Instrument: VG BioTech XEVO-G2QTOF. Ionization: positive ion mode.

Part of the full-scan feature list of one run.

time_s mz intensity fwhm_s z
46 798.851 3.6e2 1 -
46 606.864 3.2e2 3 -
46 1213.778 3.0e2 1 -
47 527.899 6.7e2 1 -
47 298.942 6.3e2 4 -
47 613.903 6.1e2 1 -
47 254.941 5.9e2 2 -
47 272.947 5.3e2 1 -
47 926.331 4.9e2 1 2
47 970.324 4.1e2 1 2
47 868.352 3.7e2 1 -
47 897.822 3.5e2 1 -
47 645.876 3.2e2 1 -
47 160.994 3.1e2 2 -
47 928.345 3.1e2 2 -
47 856.845 3.0e2 2 -
47 107.001 7.8e2 4 -
47 614.893 7.7e2 2 -
47 840.854 5.6e2 2 -
47 983.823 5.1e2 3 1
47 740.859 4.7e2 1 2
47 131.020 4.3e2 1 -
47 83.535 3.8e2 1 -
47 74.530 3.7e2 3 -
47 387.923 3.1e2 1 -
47 585.890 7.7e2 2 -
47 538.888 5.0e2 2 -
47 500.911 4.7e2 1 -
47 615.886 3.9e2 2 -
47 912.336 3.8e2 2 1
47 297.944 7.9e2 1 -
47 186.960 5.8e2 2 -
47 696.874 5.4e2 1 -
47 812.350 4.3e2 3 -
47 784.860 3.7e2 1 1
47 423.962 3.7e2 2 -
47 263.931 3.3e2 1 -
47 470.914 7.2e2 3 -
47 423.954 6.0e2 1 -
47 752.864 3.5e2 1 -
47 699.871 3.2e2 4 -
47 898.830 3.1e2 1 -
47 614.879 6.5e2 1 -
47 755.854 5.9e2 2 -
47 726.861 5.2e2 1 1
47 753.862 5.0e2 1 -
47 231.927 4.9e2 3 -
47 869.347 4.3e2 1 -
47 898.839 4.3e2 2 -
47 315.962 4.2e2 1 -
47 414.919 4.2e2 1 -
47 897.839 3.3e2 3 -
47 586.911 3.2e2 1 -
47 754.881 3.2e2 1 1
47 113.009 7.7e2 1 -
47 228.965 7.5e2 0 -
47 355.938 5.5e2 1 -
47 198.942 4.9e2 1 -
47 871.841 4.2e2 1 -
47 912.837 3.6e2 1 2
47 811.866 3.6e2 1 -
47 123.039 3.5e2 2 -
47 727.889 3.3e2 1 -
47 956.823 3.1e2 1 -
47 611.899 7.2e2 1 -
47 243.005 6.1e2 1 -
47 470.922 5.1e2 1 -
47 158.010 4.9e2 1 -
47 106.998 4.2e2 1 -
47 841.847 4.2e2 1 -
47 469.916 3.6e2 1 -
47 583.874 3.5e2 1 -
47 798.352 3.3e2 1 -
48 524.897 5.9e2 1 -
48 524.927 3.3e2 1 -
48 354.930 6.0e2 1 -
48 351.884 8.4e2 1 -
48 438.874 3.6e2 1 -
48 436.868 7.2e2 1 1
48 522.800 4.3e2 1 -
48 406.852 6.3e2 1 -
48 522.841 3.7e2 0 -
48 237.905 7.8e2 1 -
48 522.810 5.0e2 1 -
48 408.851 4.5e2 1 -
48 686.744 3.3e2 1 -
49 688.733 6.7e2 1 -
49 686.728 4.6e2 1 -
49 1024.568 3.1e2 1 -
49 492.778 5.5e2 0 -
49 742.692 5.1e2 0 -
49 492.799 3.7e2 1 -
49 940.625 3.4e2 1 -
49 740.664 7.5e2 1 1
49 854.658 4.2e2 1 -
49 740.676 8.4e2 1 -
49 908.597 5.6e2 1 -
49 992.558 5.3e2 1 1
49 1162.488 3.9e2 0 -
49 1077.510 3.4e2 1 -
49 824.639 7.9e2 1 -
49 1046.490 3.9e2 1 -
49 794.637 3.5e2 1 -
49 996.547 3.2e2 1 -
49 1104.491 3.0e2 1 -
49 880.582 6.6e2 1 -
49 716.598 3.8e2 1 -
49 964.539 8.7e2 1 -
49 962.539 7.5e2 1 -
49 376.802 4.9e2 1 -
49 1048.519 4.9e2 1 -
49 550.685 3.3e2 1 -
49 293.845 3.1e2 1 -
50 712.654 7.0e2 1 -
50 880.560 5.4e2 1 1
50 796.613 6.5e2 1 -
50 1216.437 5.5e2 1 1
50 210.881 4.6e2 2 -
50 718.610 4.2e2 1 -
50 1132.450 3.9e2 1 -
50 963.524 3.8e2 1 -
50 545.745 3.6e2 1 -
50 464.728 7.5e2 1 -
50 543.737 6.7e2 1 -
50 1138.415 3.2e2 1 -
50 632.649 7.9e2 1 -
50 618.661 4.6e2 1 -
50 634.658 4.0e2 2 -
50 966.514 3.3e2 1 -
50 1047.492 3.0e2 1 -
50 376.808 6.5e2 1 -
50 618.670 5.8e2 1 -
50 632.661 5.5e2 1 -
50 466.724 4.0e2 1 -
50 886.528 3.7e2 1 -
50 601.769 3.3e2 1 -
50 702.619 4.4e2 1 -
50 868.549 4.4e2 1 -
50 952.517 4.1e2 1 -
50 878.598 3.1e2 1 -
50 718.595 3.1e2 1 -
50 207.887 5.8e2 0 -
50 870.535 3.5e2 1 -
50 954.525 3.5e2 1 -
50 536.696 7.2e2 1 -
50 616.666 6.2e2 1 -
50 284.813 5.8e2 1 -
50 870.554 4.4e2 1 -
50 784.590 4.4e2 1 -
50 706.591 3.7e2 1 -
50 548.685 3.5e2 2 -
50 196.857 8.4e2 1 -
50 296.805 8.2e2 1 -
50 265.927 4.9e2 1 -
50 382.763 4.8e2 1 -
50 786.585 4.1e2 1 -
50 860.524 3.4e2 1 -
51 331.875 5.4e2 1 -
51 452.734 4.4e2 1 -
51 700.623 4.0e2 1 -
51 526.679 3.9e2 1 -
51 526.669 3.6e2 1 -
51 440.707 3.5e2 1 -
51 440.710 5.4e2 1 -
51 333.885 5.3e2 1 -
51 438.710 3.8e2 1 -
51 198.853 3.8e2 1 -
51 524.662 8.2e2 0 -
51 323.855 3.1e2 1 -
51 270.789 7.8e2 1 -
51 272.788 7.3e2 1 -
51 380.887 6.1e2 1 -
51 512.638 3.4e2 1 -
51 370.738 3.3e2 1 -
51 195.978 5.5e2 1 -
51 221.029 5.1e2 1 -
51 176.088 4.2e2 1 -
51 435.803 3.9e2 1 -
52 175.116 5.3e2 1 -
52 209.956 8.4e2 1 -
52 173.130 8.2e2 1 -
52 176.092 5.2e2 2 -
52 337.861 4.7e2 0 -
52 383.842 3.4e2 1 -
52 105.108 3.3e2 1 -
52 304.151 8.2e2 1 -
52 142.086 5.7e2 2 -
52 296.071 5.0e2 0 -
52 397.853 6.4e2 1 -
52 116.033 4.6e2 2 -
52 348.772 3.9e2 2 -
52 106.049 3.7e2 2 -
52 87.043 3.8e2 2 -
52 286.141 3.7e2 1 -
52 397.864 3.6e2 1 -
52 184.073 7.7e2 2 -
52 250.042 3.3e2 1 -
52 88.038 3.9e2 1 -
52 120.065 8.0e2 2 -
52 133.061 3.2e2 1 -
